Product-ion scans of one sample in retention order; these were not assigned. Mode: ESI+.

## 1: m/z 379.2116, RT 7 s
98.974: 2.0
112.925: 2.5
149.023: 11.1
154.931: 7.3
172.943: 15.9
196.945: 9.7
198.961: 3.4
214.954: 100.0
232.965: 17.6
256.964: 23.5
256.996: 10.0
258.959: 23.3
274.972: 10.2
275.013: 10.9
276.963: 9.9
293.018: 2.1
298.921: 1.9
318.961: 2.4
319.003: 8.0
319.164: 3.7
337.012: 4.7
379.211: 4.2

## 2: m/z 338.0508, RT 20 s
71.034: 17.2
73.030: 4.2
88.059: 17.0
90.056: 3.6
105.083: 4.1
124.032: 2.3
141.059: 2.2
177.033: 100.0
179.030: 99.8
194.055: 1.5
196.055: 1.8
230.032: 6.2
232.030: 5.9
283.035: 3.9
285.031: 14.1

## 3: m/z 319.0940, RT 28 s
94.930: 9.0
119.086: 4.1
133.104: 2.7
136.941: 25.3
138.938: 52.2
145.102: 3.8
147.083: 2.9
160.899: 3.3
176.877: 2.8
176.933: 3.7
187.113: 2.7
189.164: 7.8
205.124: 5.2
218.945: 9.5
220.940: 25.5
234.915: 2.9
236.915: 8.4
241.191: 3.4
274.911: 9.1
283.204: 5.9
301.215: 26.3
319.094: 100.0

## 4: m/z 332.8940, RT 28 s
106.952: 1.0
136.940: 100.0
176.876: 1.9
187.117: 1.7
233.024: 1.0
234.173: 2.0
234.917: 85.4
235.256: 1.0
251.115: 2.1
332.894: 26.3

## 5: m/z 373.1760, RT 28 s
81.079: 0.6
143.083: 0.6
145.106: 0.9
159.115: 1.7
173.130: 1.0
176.873: 2.9
190.166: 1.1
229.152: 0.7
241.095: 0.7
274.975: 0.8
275.047: 1.1
291.081: 4.2
291.103: 0.7
302.218: 2.1
313.112: 0.6
320.223: 0.8
337.261: 1.1
338.238: 2.3
355.264: 10.2
356.240: 0.9
368.914: 0.9
373.177: 100.0

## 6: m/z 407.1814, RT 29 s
78.937: 1.0
94.930: 8.4
105.071: 2.0
106.072: 1.7
107.076: 0.7
112.897: 1.5
121.064: 1.6
136.945: 2.8
136.976: 32.7
160.901: 0.9
180.966: 30.8
210.880: 1.6
303.065: 3.0
308.848: 2.6
309.107: 1.1
325.032: 2.0
347.091: 4.3
347.126: 1.4
347.223: 5.9
389.279: 1.5
390.188: 10.0
407.180: 100.0

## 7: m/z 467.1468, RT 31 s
114.892: 4.1
136.938: 0.6
137.083: 0.6
175.019: 4.0
176.879: 1.4
337.005: 2.8
337.019: 2.8
338.023: 15.5
347.091: 5.7
365.100: 4.4
375.057: 1.0
393.087: 13.5
394.087: 48.9
396.852: 4.0
409.163: 11.3
411.085: 1.0
429.139: 5.3
431.141: 2.1
450.153: 44.0
467.147: 100.0

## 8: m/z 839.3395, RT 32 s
425.135: 50.1
453.167: 100.0
839.338: 14.1

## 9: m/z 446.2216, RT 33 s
59.064: 100.0
60.069: 10.2
105.036: 8.4
105.071: 34.5
119.086: 49.2
123.955: 7.3
135.076: 19.1
189.075: 11.3
194.119: 27.5
195.115: 8.9
225.107: 24.6
295.119: 22.6
309.149: 11.6
326.105: 11.9
344.119: 12.2
404.215: 9.9
411.162: 26.6
415.205: 10.0
429.120: 10.2
429.180: 78.5
429.199: 65.4
429.327: 6.8

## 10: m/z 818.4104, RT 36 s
105.070: 1.5
119.085: 10.4
135.080: 2.8
267.121: 1.7
281.137: 5.5
295.116: 1.3
387.179: 24.5
397.200: 1.2
404.207: 14.5
415.211: 100.0
432.237: 49.8
818.408: 19.6

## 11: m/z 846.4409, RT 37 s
119.085: 12.9
135.080: 4.7
281.138: 10.3
295.117: 2.7
397.201: 2.9
413.884: 1.6
415.210: 100.0
432.237: 41.4
846.440: 15.1

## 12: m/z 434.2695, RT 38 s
69.034: 1.9
91.054: 1.1
107.086: 4.5
108.089: 2.4
119.085: 53.9
120.089: 34.4
121.092: 9.4
129.054: 2.0
130.059: 1.3
133.064: 1.4
135.080: 21.1
136.083: 15.2
137.086: 5.9
147.065: 1.8
281.137: 3.2
282.141: 6.9
283.143: 9.9
297.123: 1.8
399.206: 3.1
415.877: 1.3
416.216: 4.3
417.217: 100.0

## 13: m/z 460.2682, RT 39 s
83.048: 0.7
91.055: 1.9
99.045: 0.5
107.086: 1.5
111.043: 0.9
117.073: 1.9
119.084: 39.3
129.056: 1.3
133.063: 1.3
133.098: 0.8
135.078: 10.7
249.113: 1.1
281.142: 6.7
309.128: 3.1
415.208: 41.9
425.218: 1.1
425.339: 1.5
443.203: 30.0
460.268: 100.0

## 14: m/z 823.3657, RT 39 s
119.086: 1.2
409.115: 1.2
409.167: 14.4
409.226: 1.2
415.206: 4.8
416.215: 1.9
432.250: 1.3
436.816: 1.3
437.192: 100.0
453.168: 24.0
455.165: 5.2
823.375: 34.1

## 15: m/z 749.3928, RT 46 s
317.184: 1.6
334.296: 1.5
335.194: 1.8
387.189: 1.1
437.197: 3.0
453.166: 100.0
454.171: 7.8
455.167: 17.2
615.321: 1.3
731.385: 5.1
749.390: 50.2

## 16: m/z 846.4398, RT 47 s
119.085: 9.5
135.080: 2.6
281.138: 6.7
295.117: 1.3
397.200: 1.5
415.211: 100.0
432.238: 28.4
846.443: 11.3

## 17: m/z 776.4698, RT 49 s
119.085: 10.3
135.078: 3.8
281.138: 8.4
295.119: 2.3
327.243: 2.4
343.189: 2.5
362.270: 6.2
397.201: 2.5
407.140: 1.4
408.140: 3.3
415.211: 100.0
416.206: 2.1
417.229: 4.2
432.235: 27.6
437.191: 1.6
453.168: 16.1
454.168: 25.0
455.171: 26.5
456.170: 21.2
716.123: 1.7
758.392: 1.7
776.465: 3.3

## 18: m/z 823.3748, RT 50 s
407.145: 1.9
408.139: 3.7
409.130: 1.6
409.174: 29.8
415.212: 3.8
416.225: 2.4
437.192: 100.0
453.168: 22.7
454.171: 21.9
455.169: 33.7
823.373: 33.9

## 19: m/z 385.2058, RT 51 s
98.977: 5.9
105.071: 3.1
109.070: 3.1
133.065: 100.0
136.061: 2.6
136.079: 3.5
151.074: 3.7
157.099: 2.8
171.112: 3.9
199.063: 10.1
217.074: 8.2
251.129: 49.9
325.171: 34.6
325.204: 21.3
339.204: 5.5
343.180: 11.0
367.190: 24.6
367.210: 4.3
367.223: 2.9
367.292: 4.3
368.242: 8.6
368.289: 17.2

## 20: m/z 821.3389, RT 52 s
405.216: 1.1
407.137: 14.1
407.180: 17.9
437.193: 21.9
453.165: 100.0
453.305: 1.0

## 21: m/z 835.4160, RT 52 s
287.144: 3.0
420.183: 1.1
420.211: 2.8
421.217: 100.0
437.192: 21.1
439.227: 3.8
453.167: 5.1
467.182: 1.3
515.184: 1.0
775.402: 4.1
835.423: 41.8

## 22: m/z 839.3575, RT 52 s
415.205: 8.4
416.216: 2.7
423.159: 13.9
424.151: 10.4
424.170: 5.8
424.232: 2.0
425.143: 68.7
425.174: 11.1
425.205: 2.0
435.156: 2.1
437.188: 5.2
453.165: 100.0
453.199: 5.2
454.167: 23.4
455.169: 44.3
455.199: 2.1
497.217: 2.2
519.260: 3.0
543.158: 3.1
543.185: 3.5
779.387: 9.2
839.359: 33.1

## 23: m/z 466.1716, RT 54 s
133.064: 1.7
151.014: 1.1
159.086: 1.0
163.015: 1.7
175.015: 2.1
337.020: 42.0
393.086: 100.0
394.423: 1.2
395.282: 2.5
449.150: 82.7
449.214: 3.9
466.176: 24.4

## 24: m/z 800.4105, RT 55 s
119.085: 11.1
133.064: 2.0
135.080: 2.6
173.094: 1.7
219.102: 3.0
251.125: 3.4
281.138: 9.9
313.119: 7.3
343.129: 3.4
369.182: 40.9
385.191: 1.6
385.206: 2.7
386.207: 23.0
397.199: 3.7
399.193: 9.2
415.211: 100.0
416.226: 6.3
432.236: 28.6
453.172: 6.7
454.171: 10.3
455.172: 2.7
800.411: 21.5

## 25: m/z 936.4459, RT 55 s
119.085: 9.1
135.077: 2.8
281.137: 7.6
295.119: 1.8
385.163: 1.9
393.082: 5.3
397.199: 2.6
413.870: 1.0
415.210: 100.0
432.238: 25.4
449.146: 48.5
466.166: 1.1
505.210: 7.3
522.238: 20.1
614.161: 1.2
616.176: 40.1
616.230: 1.3
919.420: 6.0
936.438: 50.7

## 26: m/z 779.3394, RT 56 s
274.273: 2.3
275.280: 1.1
365.135: 54.7
365.203: 1.5
381.109: 19.7
415.212: 2.6
416.211: 1.9
416.228: 1.4
435.152: 4.4
435.811: 1.4
436.166: 5.2
437.191: 100.0
453.166: 4.6
481.194: 1.7
699.351: 1.0
717.372: 4.8
717.390: 1.0
719.374: 1.7
719.399: 1.3
779.348: 12.8

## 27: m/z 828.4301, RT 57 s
119.086: 24.0
135.081: 2.8
263.127: 19.6
281.135: 2.7
309.172: 2.2
372.306: 3.2
397.199: 87.5
399.192: 6.0
414.228: 100.0
415.210: 43.1
423.167: 3.4
424.153: 3.6
427.206: 2.9
432.235: 34.2
438.195: 2.2
443.207: 3.4
443.247: 2.2
460.261: 1.9
460.278: 3.0
489.228: 1.8
768.280: 2.9
828.428: 23.4

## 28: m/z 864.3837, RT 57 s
119.087: 2.3
163.075: 30.1
337.028: 2.0
343.154: 39.7
360.182: 31.7
393.084: 15.1
415.208: 8.3
432.246: 1.7
433.182: 10.4
449.149: 100.0
450.204: 5.8
460.282: 1.5
466.172: 8.5
468.314: 6.1
496.219: 2.1
505.212: 10.3
522.239: 51.5
542.306: 2.9
544.173: 1.7
617.160: 1.4
742.055: 1.5
864.385: 52.0

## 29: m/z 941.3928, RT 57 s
303.122: 1.0
435.795: 1.2
437.143: 10.6
437.158: 7.2
437.194: 100.0
453.147: 1.3
471.129: 2.8
527.180: 4.4
527.202: 1.6
527.221: 2.0
543.163: 13.5
543.225: 1.4
616.190: 2.0
617.153: 3.4
619.183: 1.5
885.317: 1.8
941.392: 43.3

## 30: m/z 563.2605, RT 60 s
59.063: 13.0
147.111: 0.7
199.028: 1.1
441.170: 1.1
481.205: 2.4
483.413: 0.6
503.132: 1.8
545.335: 3.2
563.265: 100.0

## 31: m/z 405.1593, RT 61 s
85.030: 6.3
106.077: 3.1
121.065: 3.8
133.066: 15.7
163.146: 2.0
175.015: 7.6
175.026: 4.0
187.109: 7.1
212.933: 2.2
222.978: 3.4
231.084: 2.3
253.133: 10.3
268.121: 5.0
293.033: 17.9
337.185: 9.8
343.210: 4.2
349.091: 47.9
349.116: 4.3
370.176: 7.4
388.186: 39.2
388.208: 4.5
405.158: 100.0

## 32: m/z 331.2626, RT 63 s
91.055: 98.3
92.059: 39.2
93.073: 4.5
105.068: 4.2
121.027: 3.7
131.085: 3.4
133.103: 5.4
149.023: 97.6
150.026: 67.7
187.150: 4.4
201.167: 4.3
203.179: 5.0
205.086: 23.3
206.089: 42.4
215.178: 4.2
229.160: 3.9
240.075: 4.6
272.199: 5.0
295.218: 4.9
313.251: 11.6
314.146: 100.0
331.263: 99.5

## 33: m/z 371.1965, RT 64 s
59.063: 100.0
88.114: 2.4
127.046: 3.8
133.072: 3.9
157.104: 5.3
159.116: 5.4
174.103: 3.4
175.017: 38.1
185.133: 15.6
203.143: 6.1
221.152: 2.5
231.079: 12.6
259.076: 13.7
268.263: 34.3
283.194: 5.7
310.895: 6.0
315.132: 63.8
353.227: 19.6
353.249: 3.2
354.181: 6.4
354.340: 4.8
356.051: 4.8

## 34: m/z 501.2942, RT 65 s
59.062: 21.8
119.092: 6.3
133.098: 2.2
133.115: 2.2
274.273: 25.6
336.909: 39.1
441.250: 4.1
442.265: 4.1
445.156: 49.0
501.298: 100.0

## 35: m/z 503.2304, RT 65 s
88.080: 4.3
88.113: 17.2
89.118: 7.5
175.013: 4.5
217.100: 17.7
315.130: 4.1
338.974: 16.8
380.307: 2.2
415.212: 4.7
416.210: 9.3
443.200: 7.2
447.176: 13.3
486.254: 10.1
503.230: 100.0

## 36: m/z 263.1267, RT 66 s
69.038: 15.6
82.998: 48.0
83.049: 14.3
95.050: 28.2
98.975: 16.0
101.010: 99.0
105.069: 15.5
119.021: 29.5
119.092: 15.6
129.056: 18.2
133.065: 26.7
135.082: 21.8
143.018: 72.8
143.055: 89.3
161.042: 19.9
161.064: 66.3
203.075: 72.8
203.111: 62.5
205.085: 20.4
230.152: 21.6
245.168: 53.7
263.128: 100.0

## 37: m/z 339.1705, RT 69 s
98.976: 56.1
99.000: 12.0
129.073: 13.8
147.084: 28.1
158.996: 100.0
159.031: 17.8
177.045: 13.4
219.016: 42.9
219.054: 32.9
219.139: 9.0
227.048: 32.6
237.031: 18.0
256.966: 22.7
260.951: 13.0
278.954: 6.7
279.041: 13.5
279.118: 10.1
283.101: 15.3
283.113: 71.1
304.206: 10.6
304.231: 28.2
339.174: 46.5

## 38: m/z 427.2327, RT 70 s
59.063: 100.0
119.087: 36.4
188.115: 47.2
219.163: 11.3
304.975: 20.1
335.257: 14.0
341.026: 28.3
364.981: 14.6

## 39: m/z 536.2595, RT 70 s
105.069: 11.9
133.067: 11.2
147.061: 2.0
184.071: 5.2
256.965: 2.6
260.991: 2.0
279.121: 7.4
281.054: 5.7
337.025: 19.3
393.084: 38.1
399.164: 2.4
399.188: 4.0
413.160: 3.3
414.953: 3.3
415.949: 3.3
433.964: 2.5
449.148: 55.4
449.179: 3.8
451.154: 5.1
503.108: 4.5
519.231: 100.0
536.261: 51.3

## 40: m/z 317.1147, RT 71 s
83.086: 3.2
95.088: 2.3
98.974: 4.6
110.109: 3.7
113.076: 2.5
136.929: 4.1
149.022: 7.8
180.147: 2.3
196.918: 8.2
196.956: 9.4
214.954: 3.4
236.240: 4.0
236.250: 2.7
246.230: 9.6
254.256: 2.8
256.964: 47.4
264.248: 5.7
274.974: 10.9
282.247: 14.3
282.261: 2.9
300.261: 30.9
317.113: 100.0

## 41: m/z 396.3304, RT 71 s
57.075: 3.3
71.093: 2.9
88.112: 4.1
89.061: 9.3
101.060: 3.8
113.132: 4.1
133.085: 12.7
149.022: 35.4
177.110: 5.1
184.077: 2.6
221.135: 2.9
229.217: 4.0
239.149: 48.9
249.077: 9.0
261.148: 6.4
275.943: 3.2
319.262: 3.5
379.199: 10.0
379.212: 24.4
379.232: 6.6
379.304: 100.0
396.330: 52.1

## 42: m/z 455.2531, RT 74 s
59.063: 62.0
119.078: 3.0
119.087: 6.8
119.102: 3.0
149.025: 23.8
157.062: 7.0
159.114: 14.0
329.207: 10.1
335.151: 10.2
455.256: 100.0

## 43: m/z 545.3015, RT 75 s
86.097: 3.3
104.108: 14.1
105.110: 3.2
125.000: 5.3
184.073: 100.0
185.076: 26.7
258.110: 1.5
527.333: 36.7
543.597: 3.3

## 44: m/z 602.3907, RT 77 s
104.108: 3.0
184.073: 12.2
486.279: 1.2
526.329: 6.3
544.339: 100.0
602.388: 8.9

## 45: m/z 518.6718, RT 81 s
86.098: 14.4
88.114: 9.1
104.103: 15.9
146.983: 18.8
184.072: 82.0
421.357: 31.9
459.234: 37.5
483.364: 34.1
500.331: 39.1
501.253: 100.0

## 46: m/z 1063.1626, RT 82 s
104.108: 1.0
184.071: 3.3
483.228: 0.7
486.279: 0.7
502.322: 2.6
503.335: 0.7
520.338: 29.1
521.340: 1.2
526.324: 1.5
534.354: 1.4
542.301: 0.7
542.326: 2.3
543.341: 1.2
544.338: 24.4
623.424: 1.2
647.430: 1.8
791.481: 0.9
1039.670: 9.9
1040.670: 1.2
1060.255: 2.3
1061.648: 2.9
1063.155: 100.0

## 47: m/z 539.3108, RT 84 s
86.098: 1.0
104.107: 8.4
162.948: 1.2
184.074: 3.0
240.100: 1.3
319.196: 4.4
337.272: 2.8
399.159: 0.9
439.188: 1.8
443.183: 1.8
443.253: 1.3
455.186: 5.3
473.191: 1.9
479.180: 1.3
499.201: 0.7
500.762: 0.8
502.254: 2.9
502.327: 11.9
509.773: 4.3
520.348: 1.1
537.581: 1.5
539.314: 100.0

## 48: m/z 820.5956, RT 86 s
89.061: 0.8
133.085: 2.1
177.112: 1.6
221.138: 0.7
353.215: 0.6
459.247: 3.0
483.243: 0.7
518.319: 32.8
542.322: 5.7
591.363: 0.7
635.382: 10.7
803.571: 2.0
820.597: 100.0

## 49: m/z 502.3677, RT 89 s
89.061: 2.5
119.088: 2.6
121.065: 3.5
131.006: 2.6
133.085: 4.4
165.090: 6.8
177.114: 4.1
189.167: 3.1
209.113: 3.3
247.203: 5.9
257.243: 2.8
263.254: 3.9
291.233: 7.8
313.274: 51.8
319.280: 18.5
335.253: 2.9
359.205: 19.9
361.271: 9.1
441.887: 2.6
443.271: 100.0
485.290: 3.2
485.348: 49.4

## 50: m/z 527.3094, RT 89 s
104.107: 8.9
113.096: 3.4
125.001: 1.6
184.071: 4.7
240.096: 5.2
286.948: 1.6
313.270: 4.8
319.186: 2.9
337.272: 3.8
424.257: 1.9
455.195: 7.1
459.235: 2.0
468.247: 2.0
468.285: 11.3
478.265: 2.0
496.345: 7.2
497.776: 7.1
499.220: 1.6
502.325: 7.5
510.299: 1.6
510.316: 2.4
527.312: 100.0

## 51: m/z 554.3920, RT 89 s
184.073: 43.3
478.328: 3.6
496.339: 100.0
554.391: 15.7

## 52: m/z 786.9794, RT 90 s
104.105: 2.1
104.119: 1.3
184.071: 4.9
184.084: 2.2
313.275: 1.9
400.343: 4.9
459.247: 1.4
496.341: 8.1
496.359: 2.8
497.347: 1.4
502.339: 3.6
506.746: 2.9
518.328: 1.6
526.799: 2.2
534.279: 1.5
534.290: 2.4
539.313: 5.9
558.282: 2.2
755.966: 2.6
756.908: 1.7
768.531: 1.8
786.980: 100.0

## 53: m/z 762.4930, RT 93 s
104.108: 6.2
184.074: 3.7
313.275: 2.5
431.185: 2.7
459.246: 1.9
475.210: 1.7
478.265: 1.9
478.329: 6.4
482.744: 2.0
485.776: 1.0
496.342: 7.9
510.357: 1.3
515.312: 12.7
518.321: 2.3
520.306: 1.0
534.284: 8.7
702.292: 3.0
702.387: 1.5
726.433: 7.1
744.464: 1.5
760.027: 1.6
762.494: 100.0

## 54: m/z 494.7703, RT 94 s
104.110: 23.8
184.073: 100.0
184.090: 34.0
477.223: 7.8
478.319: 7.8
478.351: 39.2

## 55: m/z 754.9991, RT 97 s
104.108: 5.1
184.073: 7.9
313.273: 2.5
330.034: 1.3
386.059: 1.7
459.245: 13.3
459.268: 1.2
460.247: 2.4
478.327: 13.9
496.340: 58.5
497.348: 1.0
501.156: 1.6
507.330: 3.7
518.320: 79.6
598.286: 3.1
605.441: 1.1
752.580: 5.5
754.988: 100.0

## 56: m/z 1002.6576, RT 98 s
104.108: 1.1
184.073: 0.7
459.248: 0.8
478.331: 0.5
496.339: 7.3
497.340: 0.8
506.357: 0.7
510.358: 0.8
518.324: 2.9
754.989: 0.6
910.542: 0.8
991.670: 18.6
999.483: 0.5
1002.659: 100.0

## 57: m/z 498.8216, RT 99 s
60.083: 2.4
86.098: 8.1
87.101: 2.8
104.107: 26.2
105.111: 10.4
106.112: 3.4
125.000: 10.4
126.003: 2.2
127.005: 2.3
166.062: 2.3
184.073: 100.0
185.076: 47.9
186.077: 33.8
313.274: 2.2
314.277: 3.1
315.279: 6.0
421.259: 2.9
478.326: 2.5
480.335: 56.2
496.755: 3.9

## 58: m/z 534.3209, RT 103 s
86.097: 4.0
104.108: 28.6
184.072: 6.7
475.220: 100.0
478.262: 3.4
516.339: 2.8
532.585: 4.0

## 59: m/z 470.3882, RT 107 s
89.062: 3.8
90.063: 1.2
91.068: 2.4
133.085: 5.1
134.090: 5.8
135.091: 1.7
177.111: 4.3
283.166: 1.6
283.179: 5.8
284.178: 19.8
285.180: 27.3
362.228: 3.7
370.731: 1.2
410.218: 1.3
453.369: 23.9
470.393: 100.0

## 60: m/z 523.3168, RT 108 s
60.083: 1.3
86.098: 4.5
87.101: 1.3
104.108: 26.9
105.111: 7.4
125.000: 6.8
166.063: 1.9
184.073: 100.0
185.076: 33.4
258.110: 3.2
259.113: 1.3
339.289: 1.7
340.292: 6.7
446.275: 2.9
505.348: 60.1
521.684: 6.4

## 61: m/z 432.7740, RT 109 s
104.105: 5.2
112.991: 9.5
118.921: 4.4
119.085: 20.6
135.080: 9.5
184.074: 28.7
192.954: 10.2
210.972: 5.9
226.014: 4.6
240.096: 24.5
281.159: 7.4
282.144: 3.4
285.811: 3.4
291.161: 2.6
296.054: 14.6
296.068: 3.5
321.211: 51.2
339.217: 15.5
343.187: 9.4
415.210: 36.2
416.215: 11.4
432.777: 100.0

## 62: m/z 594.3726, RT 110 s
104.107: 2.4
146.983: 1.0
184.073: 18.2
419.188: 0.7
478.263: 0.9
491.258: 1.1
522.360: 2.0
528.327: 0.6
534.359: 1.3
535.279: 18.2
535.315: 0.6
553.211: 0.6
577.482: 0.7
592.454: 0.8
594.365: 100.0

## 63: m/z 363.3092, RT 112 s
59.062: 3.2
89.062: 6.3
107.072: 3.2
133.088: 9.0
149.026: 3.1
151.095: 2.2
177.116: 10.0
187.010: 1.8
195.050: 2.5
195.124: 45.7
242.985: 2.3
247.150: 2.3
251.047: 19.2
292.204: 10.3
303.218: 100.0
321.225: 28.8
322.233: 2.6
323.240: 5.9
345.233: 4.5
345.290: 2.0
346.281: 5.4
363.308: 50.8

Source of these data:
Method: reversed phase LC-QTOF
Run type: pooled QC
Dataset: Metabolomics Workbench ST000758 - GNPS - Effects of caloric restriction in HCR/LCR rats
